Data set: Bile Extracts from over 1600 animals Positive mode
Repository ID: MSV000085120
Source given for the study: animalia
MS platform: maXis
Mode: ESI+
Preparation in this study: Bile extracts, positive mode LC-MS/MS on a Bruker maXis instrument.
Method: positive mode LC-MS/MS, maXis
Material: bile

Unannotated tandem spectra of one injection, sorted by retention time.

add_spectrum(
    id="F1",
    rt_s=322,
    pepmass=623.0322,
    msms=[(125.992,35),(184.073,40),(287.949,42),(289.943,94),(290.927,55),(291.937,45),(309.948,35),(311.942,36),(331.949,116),(333.943,40),(351.958,137),(353.956,47),(373.960,42),(393.968,226),(395.962,38),(413.976,142),(415.969,126),(455.987,197),(457.981,47),(475.991,239),(476.986,39),(477.990,419),(478.984,46),(540.005,1000),(541.004,128),(558.013,310),(559.024,50),(602.020,40),(623.031,958)]
)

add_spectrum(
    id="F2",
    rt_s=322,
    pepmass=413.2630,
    msms=[(159.084,22),(161.130,24),(172.139,21),(184.075,105),(289.121,17),(313.191,17),(331.222,23),(413.262,1000)]
)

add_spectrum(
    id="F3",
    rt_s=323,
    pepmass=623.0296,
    msms=[(125.989,40),(184.071,45),(204.973,46),(269.938,42),(287.950,80),(289.941,78),(291.939,64),(292.928,34),(311.947,33),(329.948,38),(331.953,158),(333.951,35),(351.962,112),(352.939,34),(353.956,55),(371.966,37),(373.960,43),(391.972,40),(393.970,217),(395.966,50),(411.974,36),(413.975,181),(414.969,32),(415.969,151),(455.988,193),(457.976,67),(475.914,32),(475.992,263),(477.987,387),(478.993,40),(540.005,1000),(541.005,134),(558.017,286),(559.023,40),(602.025,32),(623.031,912)]
)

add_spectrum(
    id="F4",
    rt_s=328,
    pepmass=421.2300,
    msms=[(141.088,105),(146.981,616),(153.040,48),(173.133,50),(177.044,49),(184.045,51),(184.071,346),(192.057,75),(195.900,46),(203.042,274),(221.014,101),(221.052,578),(229.048,51),(321.057,65),(321.141,987),(322.121,59),(322.159,98),(336.191,46),(339.208,57),(339.234,46),(365.144,50),(412.155,48),(421.231,1000)]
)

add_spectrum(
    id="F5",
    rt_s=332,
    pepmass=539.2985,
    msms=[(104.095,71),(105.106,81),(120.958,49),(125.001,69),(138.063,50),(138.127,48),(148.003,87),(175.111,50),(184.071,511),(185.070,49),(185.133,49),(250.172,51),(251.048,48),(287.121,59),(299.147,55),(331.219,92),(335.135,49),(360.296,53),(423.287,57),(441.218,54),(441.333,925),(442.333,289),(443.305,52),(459.237,129),(459.344,1000),(460.343,176),(461.357,78),(477.346,66),(481.244,80)]
)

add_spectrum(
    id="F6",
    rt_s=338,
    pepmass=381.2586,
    msms=[(99.083,39),(110.972,43),(139.071,44),(155.060,43),(174.099,41),(184.074,311),(205.034,45),(208.980,40),(209.120,48),(251.026,40),(262.141,55),(381.255,1000)]
)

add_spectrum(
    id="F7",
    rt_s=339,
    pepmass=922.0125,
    msms=[(104.104,28),(184.077,115),(185.065,21),(199.105,23),(291.925,21),(422.233,22),(445.221,34),(488.249,26),(495.227,82),(496.188,29),(497.230,25),(504.205,22),(504.298,78),(544.272,24),(661.157,20),(678.005,26),(726.492,21),(845.538,25),(846.500,37),(847.518,20),(922.011,1000)]
)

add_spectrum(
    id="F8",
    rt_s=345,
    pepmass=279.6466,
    msms=[(104.105,344),(109.099,42),(112.994,117),(125.000,132),(131.002,145),(148.987,53),(149.011,161),(149.036,36),(150.040,38),(154.941,47),(162.945,57),(163.015,66),(167.022,105),(172.033,51),(180.960,44),(181.018,75),(184.073,1000),(185.078,91),(190.964,184),(191.081,57),(192.957,58),(198.965,48),(210.968,130),(216.972,167),(218.986,39),(220.959,38),(222.026,44),(224.101,78),(228.980,232),(234.994,40),(236.982,37),(240.102,204),(244.021,49),(246.990,78),(258.042,101),(273.006,47)]
)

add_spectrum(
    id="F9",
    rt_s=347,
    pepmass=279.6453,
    msms=[(95.088,71),(97.103,74),(104.109,262),(124.986,36),(125.002,114),(131.004,66),(147.043,69),(149.012,361),(149.137,40),(154.943,74),(163.016,56),(165.054,67),(167.000,104),(167.022,82),(167.042,58),(169.047,48),(172.955,53),(184.073,1000),(185.057,39),(185.080,114),(190.960,98),(191.079,67),(192.093,48),(198.964,124),(210.086,36),(216.944,89),(216.982,171),(218.999,37),(219.180,39),(228.973,188),(234.996,55),(240.099,193),(244.028,78),(246.991,63),(258.037,135),(271.123,40)]
)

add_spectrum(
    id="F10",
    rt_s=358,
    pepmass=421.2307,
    msms=[(104.081,33),(105.056,33),(120.972,37),(125.000,92),(146.956,54),(146.979,395),(178.140,32),(181.036,41),(183.111,33),(184.071,299),(193.115,40),(203.038,125),(204.057,56),(220.964,50),(221.054,358),(222.063,47),(277.114,48),(287.950,33),(309.122,33),(321.139,928),(322.147,89),(322.215,43),(323.138,59),(331.223,46),(349.190,34),(357.223,40),(365.159,42),(380.223,33),(421.230,1000)]
)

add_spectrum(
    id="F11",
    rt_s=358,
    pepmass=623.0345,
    msms=[(125.991,57),(184.072,138),(245.930,43),(267.943,59),(269.935,75),(287.947,51),(289.946,67),(290.929,39),(309.951,37),(329.956,48),(331.952,144),(333.949,83),(351.956,72),(352.951,45),(353.948,54),(354.938,47),(371.969,41),(373.972,57),(391.975,41),(393.966,280),(411.980,42),(413.976,158),(415.969,211),(416.960,57),(455.990,275),(456.996,37),(457.981,98),(475.997,235),(477.987,477),(478.970,42),(495.997,56),(539.866,41),(540.004,1000),(541.009,138),(558.015,449),(623.031,983)]
)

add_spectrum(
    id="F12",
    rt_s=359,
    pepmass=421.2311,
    msms=[(100.111,47),(104.092,46),(126.010,49),(135.115,49),(141.089,113),(146.980,936),(164.994,101),(184.076,455),(185.076,62),(203.043,144),(221.050,661),(240.104,44),(241.178,82),(265.052,42),(277.178,66),(321.137,766),(322.146,107),(323.143,69),(334.079,42),(339.206,113),(358.238,49),(365.134,59),(421.232,1000)]
)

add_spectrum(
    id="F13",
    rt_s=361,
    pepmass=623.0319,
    msms=[(184.074,98),(204.973,37),(269.936,61),(274.932,37),(287.945,59),(289.945,92),(290.921,53),(291.938,72),(311.944,57),(329.939,46),(331.946,118),(349.956,62),(351.960,113),(352.948,48),(353.960,43),(371.965,45),(373.971,43),(393.970,248),(395.961,51),(413.973,177),(414.968,36),(415.967,156),(416.958,45),(455.986,184),(457.981,65),(475.990,248),(476.989,36),(477.986,407),(478.972,55),(539.914,84),(540.008,1000),(541.006,161),(558.019,324),(559.016,46),(602.020,37),(623.033,951)]
)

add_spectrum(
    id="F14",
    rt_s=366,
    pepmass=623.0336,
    msms=[(125.992,50),(184.073,620),(204.976,42),(248.987,45),(267.942,46),(269.933,50),(287.948,47),(289.945,81),(290.928,52),(291.937,53),(329.958,58),(331.956,110),(349.966,42),(351.936,49),(351.968,71),(352.943,40),(353.957,82),(373.965,53),(391.969,48),(393.967,199),(395.967,58),(413.974,134),(414.956,41),(415.974,204),(455.986,249),(457.980,85),(475.992,227),(476.991,44),(477.992,398),(478.977,48),(540.007,952),(541.007,122),(557.943,51),(558.016,390),(559.020,63),(623.035,1000)]
)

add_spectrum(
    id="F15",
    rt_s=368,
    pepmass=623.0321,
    msms=[(125.988,31),(184.072,617),(185.077,50),(245.938,56),(269.934,59),(274.933,46),(287.953,58),(289.945,76),(290.927,45),(309.953,42),(311.945,32),(329.961,38),(331.950,146),(333.954,57),(349.961,34),(351.958,86),(353.957,33),(371.970,37),(373.967,74),(391.971,36),(393.968,186),(395.969,39),(413.975,93),(415.972,105),(455.984,139),(456.996,31),(457.948,41),(457.986,34),(475.999,220),(477.991,367),(478.977,54),(540.006,1000),(541.010,126),(558.016,271),(559.023,42),(623.033,913)]
)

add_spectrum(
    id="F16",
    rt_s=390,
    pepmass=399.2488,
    msms=[(98.983,90),(107.085,54),(124.993,110),(133.072,57),(133.973,57),(135.001,53),(143.015,76),(181.009,74),(184.074,386),(199.074,158),(216.958,53),(248.200,57),(258.025,74),(295.135,67),(311.294,1000),(312.288,124),(313.201,60),(331.215,199),(337.201,106),(339.177,92),(339.221,538),(341.225,53),(342.197,55),(357.232,195)]
)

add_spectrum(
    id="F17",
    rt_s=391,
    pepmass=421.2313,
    msms=[(120.971,39),(125.001,64),(141.097,46),(142.092,38),(146.980,828),(147.983,52),(155.004,42),(163.006,53),(164.993,63),(171.045,42),(181.027,67),(184.072,225),(188.011,69),(191.147,40),(203.044,189),(204.037,53),(215.153,41),(221.055,761),(222.048,60),(245.051,47),(259.202,46),(264.959,41),(283.260,39),(293.142,141),(321.142,1000),(321.206,99),(322.146,156),(331.209,82),(333.134,62),(335.194,52),(339.219,171),(357.203,48),(357.243,59),(379.181,66),(419.214,102),(419.274,897)]
)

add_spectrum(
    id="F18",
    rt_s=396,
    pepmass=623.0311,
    msms=[(125.991,43),(184.074,104),(245.930,41),(247.932,43),(269.936,54),(283.022,37),(289.938,84),(290.926,48),(291.940,63),(311.956,41),(329.950,40),(331.952,160),(333.947,81),(349.956,46),(351.958,125),(352.938,58),(353.957,67),(373.961,59),(391.967,38),(393.970,249),(395.969,56),(413.977,186),(415.970,175),(416.962,38),(455.988,210),(457.985,72),(475.993,228),(477.900,41),(477.986,385),(478.995,65),(540.007,1000),(541.009,96),(557.926,39),(558.020,371),(559.016,39),(623.034,890)]
)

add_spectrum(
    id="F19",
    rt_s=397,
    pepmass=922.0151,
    msms=[(146.983,103),(184.076,524),(247.241,70),(301.134,124),(324.990,68),(478.301,63),(504.350,57),(551.484,64),(599.493,58),(724.494,54),(782.544,83),(783.561,83),(922.011,1000)]
)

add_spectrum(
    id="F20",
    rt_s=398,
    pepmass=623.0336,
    msms=[(184.075,79),(248.980,44),(269.939,65),(287.944,56),(289.944,101),(290.925,52),(291.937,71),(311.949,54),(329.955,61),(331.954,133),(333.950,62),(349.964,41),(351.962,119),(352.955,39),(353.955,69),(354.934,42),(373.965,76),(393.967,239),(395.963,46),(411.975,55),(413.975,159),(415.971,145),(455.985,216),(457.984,74),(475.928,48),(475.993,222),(477.991,532),(478.976,53),(493.986,47),(539.912,75),(540.004,984),(541.006,124),(557.942,49),(558.016,334),(559.025,51),(623.032,1000)]
)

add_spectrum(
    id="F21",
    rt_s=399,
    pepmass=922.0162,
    msms=[(104.107,57),(135.005,46),(146.961,50),(146.981,237),(176.070,76),(184.071,526),(185.078,52),(234.931,42),(241.060,44),(301.143,90),(323.165,47),(348.171,42),(355.124,44),(400.284,44),(421.205,42),(472.907,47),(512.028,47),(529.152,46),(555.263,47),(577.538,50),(599.483,53),(609.217,46),(723.444,47),(770.519,46),(780.549,50),(782.565,99),(783.279,43),(864.486,45),(922.013,1000)]
)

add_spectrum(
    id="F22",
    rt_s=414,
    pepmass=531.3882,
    msms=[(98.978,18),(135.003,45),(184.071,135),(185.056,22),(200.134,19),(236.129,18),(283.217,18),(311.255,40),(349.180,25),(356.253,21),(446.518,21),(462.276,20),(478.272,22),(478.332,24),(531.386,1000)]
)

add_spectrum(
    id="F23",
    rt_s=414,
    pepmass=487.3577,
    msms=[(107.089,18),(137.047,27),(149.994,21),(165.168,18),(184.072,142),(246.165,17),(305.123,18),(305.167,25),(306.140,17),(479.344,17),(484.458,20),(487.358,1000)]
)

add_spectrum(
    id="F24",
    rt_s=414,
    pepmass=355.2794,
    msms=[(105.072,40),(107.085,36),(111.043,32),(113.041,39),(117.038,34),(119.048,34),(125.015,39),(125.068,34),(133.061,61),(133.109,39),(141.090,34),(147.080,54),(151.068,40),(184.073,247),(219.150,51),(245.229,60),(263.234,108),(264.265,45),(265.271,36),(303.162,42),(325.184,34),(355.278,1000)]
)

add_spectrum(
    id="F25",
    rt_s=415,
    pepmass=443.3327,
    msms=[(158.062,19),(184.076,126),(233.138,22),(237.114,21),(261.094,20),(273.027,25),(301.102,20),(302.133,24),(339.219,33),(377.267,19),(385.183,25),(409.207,19),(443.332,1000)]
)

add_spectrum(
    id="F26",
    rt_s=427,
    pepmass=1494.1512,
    msms=[(158.964,56),(184.074,1000),(185.082,77),(353.269,62),(734.438,81),(734.522,245),(734.567,517),(735.484,53),(735.574,222),(756.555,171),(757.508,55),(758.532,100),(760.549,268),(760.594,321),(761.594,104),(762.584,77),(782.442,78),(782.519,157),(782.570,257),(783.567,69),(957.758,52),(1490.110,54)]
)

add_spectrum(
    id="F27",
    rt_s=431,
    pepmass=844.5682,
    msms=[(146.982,69),(184.071,262),(661.499,1000),(662.503,336),(663.479,67),(663.509,81),(723.513,43),(782.560,51),(783.564,39),(785.367,72),(785.496,646),(786.503,277),(787.486,80),(844.567,422)]
)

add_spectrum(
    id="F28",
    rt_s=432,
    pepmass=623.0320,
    msms=[(168.007,59),(184.072,108),(245.935,50),(269.931,87),(270.978,42),(287.945,45),(289.939,118),(290.927,70),(329.954,75),(331.951,123),(333.954,67),(349.953,52),(351.961,112),(353.954,95),(373.958,49),(391.968,53),(393.966,283),(411.979,60),(413.975,212),(415.977,139),(416.958,70),(455.988,151),(457.980,95),(475.912,40),(475.994,227),(477.990,445),(478.967,48),(478.994,50),(494.006,60),(539.879,59),(540.003,1000),(541.011,172),(558.017,316),(558.987,50),(559.026,59),(623.034,896)]
)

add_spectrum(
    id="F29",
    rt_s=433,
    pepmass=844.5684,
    msms=[(104.107,31),(146.980,111),(184.072,501),(599.477,30),(661.357,46),(661.501,1000),(662.505,500),(663.510,109),(782.570,43),(785.495,627),(786.366,37),(786.503,280),(787.498,75),(844.568,302)]
)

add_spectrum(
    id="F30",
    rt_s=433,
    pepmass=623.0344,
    msms=[(184.072,104),(204.975,40),(245.938,40),(247.932,38),(248.979,36),(269.936,37),(274.933,33),(287.946,43),(289.943,94),(290.932,56),(291.934,78),(329.957,42),(331.953,140),(333.934,38),(351.959,78),(352.945,34),(353.956,63),(391.969,35),(393.969,276),(395.968,56),(413.975,110),(414.960,45),(414.996,35),(415.973,176),(455.983,200),(457.978,91),(475.991,218),(476.984,46),(477.988,433),(478.983,69),(539.897,63),(540.005,1000),(541.014,97),(558.015,322),(559.014,64),(623.033,785)]
)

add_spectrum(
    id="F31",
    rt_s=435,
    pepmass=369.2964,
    msms=[(202.111,70),(237.113,61),(283.259,54),(367.278,61),(369.294,1000)]
)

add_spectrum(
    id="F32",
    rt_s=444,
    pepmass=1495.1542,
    msms=[(104.106,51),(140.066,38),(184.073,1000),(185.080,101),(726.575,30),(734.481,47),(734.570,433),(735.476,35),(735.576,222),(736.583,102),(748.549,34),(756.548,124),(757.575,86),(758.527,35),(758.580,38),(760.470,70),(760.588,529),(761.563,86),(761.607,222),(762.525,37),(762.578,58),(763.493,32),(774.604,34),(780.576,34),(782.465,33),(782.505,41),(782.569,173),(783.585,110),(784.553,39),(808.600,33),(836.536,30),(843.552,32),(1490.127,48),(1492.156,31),(1493.158,43),(1495.169,193)]
)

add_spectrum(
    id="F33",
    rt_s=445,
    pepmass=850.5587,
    msms=[(146.982,250),(184.072,1000),(185.074,96),(421.243,33),(577.490,37),(599.507,95),(723.495,90),(724.503,45),(782.560,159),(783.510,34),(783.581,86),(848.613,38)]
)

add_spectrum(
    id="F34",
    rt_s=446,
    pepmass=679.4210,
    msms=[(110.106,23),(163.965,20),(184.072,280),(188.062,25),(200.961,30),(242.159,21),(249.218,24),(270.970,32),(379.253,40),(401.245,26),(496.397,26),(568.228,21),(679.420,1000)]
)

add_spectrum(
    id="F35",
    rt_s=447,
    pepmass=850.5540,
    msms=[(146.981,292),(184.073,1000),(185.075,72),(186.079,35),(290.091,35),(577.524,87),(578.536,54),(599.497,62),(600.495,37),(601.513,31),(723.425,42),(723.493,107),(724.462,38),(724.501,55),(782.563,230),(783.554,71),(784.576,38)]
)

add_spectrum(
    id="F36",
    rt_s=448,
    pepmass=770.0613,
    msms=[(146.980,135),(184.074,1000),(185.070,34),(196.067,30),(573.487,58),(599.502,47),(600.501,34),(697.485,53),(723.493,59),(724.521,36),(756.559,121),(757.558,59),(758.544,39),(760.585,73),(768.550,35)]
)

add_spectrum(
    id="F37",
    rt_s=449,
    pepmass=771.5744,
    msms=[(146.983,172),(184.072,1000),(185.076,71),(196.072,40),(599.502,71),(723.496,59),(756.556,79),(757.559,33),(760.590,83)]
)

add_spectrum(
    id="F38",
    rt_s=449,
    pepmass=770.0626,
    msms=[(146.980,157),(184.072,1000),(185.077,61),(196.073,42),(599.496,56),(697.488,40),(723.497,60),(756.549,80),(757.551,42),(760.585,69),(768.559,38)]
)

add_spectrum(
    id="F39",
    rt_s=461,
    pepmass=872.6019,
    msms=[(146.984,80),(184.072,249),(381.287,118),(382.295,38),(687.513,36),(689.372,52),(689.531,1000),(690.468,125),(690.537,467),(691.495,62),(691.535,146),(808.576,44),(809.582,30),(813.391,74),(813.523,847),(814.386,57),(814.532,474),(815.430,32),(815.512,125),(816.456,32),(872.603,510)]
)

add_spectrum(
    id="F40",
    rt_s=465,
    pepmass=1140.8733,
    msms=[(146.981,118),(184.073,62),(599.503,105),(600.501,45),(723.492,271),(724.494,123),(756.552,40),(780.549,60),(782.359,30),(782.566,1000),(783.570,484),(784.574,127)]
)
